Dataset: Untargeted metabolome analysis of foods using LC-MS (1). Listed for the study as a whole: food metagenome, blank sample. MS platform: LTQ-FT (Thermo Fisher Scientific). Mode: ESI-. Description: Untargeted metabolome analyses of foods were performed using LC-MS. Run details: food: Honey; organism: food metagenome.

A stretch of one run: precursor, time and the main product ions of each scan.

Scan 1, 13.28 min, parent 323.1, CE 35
<pre>
101.0/217
113.0/454
143.0/508
160.9/999
178.9/322
221.1/276
233.1/717
263.1/257
277.0/273
305.2/651
</pre>

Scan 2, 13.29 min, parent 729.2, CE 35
<pre>
343.2/243
385.3/533
404.8/273
503.1/999
548.6/186
621.4/336
651.4/224
665.6/340
683.4/184
711.2/254
</pre>

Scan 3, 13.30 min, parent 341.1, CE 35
<pre>
112.8/291
119.0/173
143.0/226
161.0/337
179.0/999
221.0/189
251.0/169
295.3/200
297.2/171
313.4/242
</pre>

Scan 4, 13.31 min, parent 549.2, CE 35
<pre>
331.2/23
341.1/27
387.2/103
429.4/20
459.5/25
503.3/999
513.4/38
</pre>

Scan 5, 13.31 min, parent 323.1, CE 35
<pre>
101.0/257
113.0/453
142.9/589
160.9/999
179.0/318
221.1/311
233.1/853
263.1/225
277.1/389
305.2/728
</pre>

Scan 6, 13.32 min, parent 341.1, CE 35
<pre>
112.9/248
118.8/223
130.9/119
143.0/256
149.0/124
160.9/349
179.0/999
297.1/137
313.2/184
323.3/177
</pre>

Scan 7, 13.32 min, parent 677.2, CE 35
<pre>
317.1/22
335.2/919
336.2/30
341.0/38
503.2/999
</pre>

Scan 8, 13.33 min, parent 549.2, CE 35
<pre>
191.2/24
503.3/999
</pre>

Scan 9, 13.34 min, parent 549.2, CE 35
<pre>
504.2/999
</pre>

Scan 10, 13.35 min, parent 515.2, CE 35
<pre>
161.1/344
173.0/999
220.9/177
262.9/176
309.4/175
341.2/536
353.2/737
427.6/207
455.2/477
479.0/218
</pre>

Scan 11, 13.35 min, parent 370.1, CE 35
<pre>
323.2/465
324.1/999
</pre>

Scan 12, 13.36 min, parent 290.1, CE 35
<pre>
100.9/444
112.9/135
126.0/80
127.9/999
142.0/76
154.0/145
170.1/619
182.0/138
246.1/228
272.2/116
</pre>

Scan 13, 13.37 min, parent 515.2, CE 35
<pre>
172.9/858
179.0/193
195.1/95
321.2/95
341.2/999
359.0/315
403.5/75
455.3/140
456.2/243
497.0/236
</pre>

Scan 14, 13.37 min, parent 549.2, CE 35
<pre>
503.8/167
504.4/999
</pre>

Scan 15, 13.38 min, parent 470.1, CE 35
<pre>
246.9/189
290.1/999
302.2/171
307.9/237
355.0/203
410.2/213
424.0/190
426.2/259
442.5/209
452.4/285
</pre>

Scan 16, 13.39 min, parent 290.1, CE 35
<pre>
100.9/408
113.0/94
126.0/130
128.0/999
142.0/117
154.1/213
161.1/96
169.9/747
182.0/177
246.2/185
</pre>

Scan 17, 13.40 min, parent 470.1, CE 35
<pre>
277.1/455
290.2/765
325.1/453
380.2/649
383.0/347
384.2/863
410.2/335
439.1/489
442.0/355
452.3/999
</pre>

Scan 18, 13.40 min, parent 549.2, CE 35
<pre>
459.3/24
460.4/37
490.1/37
503.2/94
504.2/999
</pre>

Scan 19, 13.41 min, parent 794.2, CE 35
<pre>
290.1/999
452.2/65
</pre>

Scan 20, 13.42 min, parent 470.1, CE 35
<pre>
270.3/417
290.2/412
306.6/369
307.3/466
308.1/547
415.9/358
424.2/387
426.4/999
452.2/597
455.0/367
</pre>

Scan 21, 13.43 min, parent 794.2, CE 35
<pre>
290.1/999
452.2/64
</pre>

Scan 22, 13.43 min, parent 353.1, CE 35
<pre>
110.9/547
172.9/999
179.0/127
307.1/94
</pre>

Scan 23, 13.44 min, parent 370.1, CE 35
<pre>
323.2/156
324.1/999
</pre>

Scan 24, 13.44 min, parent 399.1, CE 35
<pre>
160.8/326
165.3/322
179.1/382
237.2/332
292.2/330
304.3/338
338.4/379
341.1/345
343.5/399
371.1/999
</pre>

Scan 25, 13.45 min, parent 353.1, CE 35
<pre>
110.9/507
172.9/999
178.9/81
190.9/22
307.2/99
</pre>

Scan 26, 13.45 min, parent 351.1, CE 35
<pre>
173.0/34
305.1/999
323.2/41
</pre>

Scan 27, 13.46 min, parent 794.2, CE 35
<pre>
290.1/999
452.2/41
</pre>

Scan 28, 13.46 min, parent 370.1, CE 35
<pre>
323.1/461
324.1/999
</pre>

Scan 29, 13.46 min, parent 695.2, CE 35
<pre>
353.2/213
489.4/170
515.3/116
532.5/101
533.4/930
561.3/70
575.3/173
605.3/999
635.3/63
677.5/179
</pre>

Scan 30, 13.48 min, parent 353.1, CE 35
<pre>
110.9/595
172.9/999
178.9/53
191.0/68
293.1/26
306.1/54
307.2/216
</pre>
